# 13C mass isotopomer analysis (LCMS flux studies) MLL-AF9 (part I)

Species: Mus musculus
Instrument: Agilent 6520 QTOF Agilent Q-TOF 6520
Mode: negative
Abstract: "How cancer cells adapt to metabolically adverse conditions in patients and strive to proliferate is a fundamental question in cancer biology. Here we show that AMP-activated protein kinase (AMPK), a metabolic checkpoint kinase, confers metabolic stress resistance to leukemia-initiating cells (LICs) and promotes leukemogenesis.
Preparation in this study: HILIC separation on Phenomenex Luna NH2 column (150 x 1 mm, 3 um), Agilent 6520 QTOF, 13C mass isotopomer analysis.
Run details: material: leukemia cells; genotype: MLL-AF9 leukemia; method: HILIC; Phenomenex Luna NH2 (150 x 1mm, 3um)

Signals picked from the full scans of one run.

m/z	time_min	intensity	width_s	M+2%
278.920	16.41	1.3e3	13	-
394.847	16.41	1.3e3	7	-
326.935	16.41	1.2e3	7	-
216.926	16.42	4.6e3	12	-
78.958	16.42	1.6e3	16	-
196.902	16.42	1.4e3	51	-
115.076	16.42	1.3e3	34	-
176.936	16.44	5.0e3	12	-
194.942	16.44	4.1e3	13	-
250.861	16.44	1.3e3	17	-
154.942	16.46	4.1e3	16	-
176.893	16.46	1.9e3	14	-
195.903	16.46	1.2e3	11	-
132.896	16.47	1.7e3	10	-
206.869	16.47	1.6e3	25	-
826.074	16.49	4.6e3	9	-
137.890	16.49	1.4e3	13	-
135.894	16.51	3.9e3	13	-
825.907	16.51	2.9e3	8	-
832.236	16.51	2.4e3	10	-
995.887	16.51	2.1e3	7	-
825.743	16.51	1.7e3	10	-
207.070	16.51	1.6e3	16	-
995.677	16.51	1.5e3	7	-
826.402	16.52	3.9e3	11	-
991.091	16.52	3.8e3	10	-
832.067	16.52	2.4e3	8	-
999.078	16.52	1.5e3	12	-
999.476	16.52	1.3e3	9	-
992.287	16.54	3.9e3	10	-
170.893	16.54	1.5e3	15	-
999.276	16.54	1.3e3	11	-
344.109	16.54	1.3e3	8	-
210.933	16.56	1.8e3	9	-
205.036	16.56	1.7e3	16	-
996.288	16.56	1.4e3	9	-
141.015	16.56	1.4e3	45	-
831.908	16.56	1.3e3	7	-
119.034	16.57	2.1e3	48	-
374.154	16.57	2.0e3	9	-
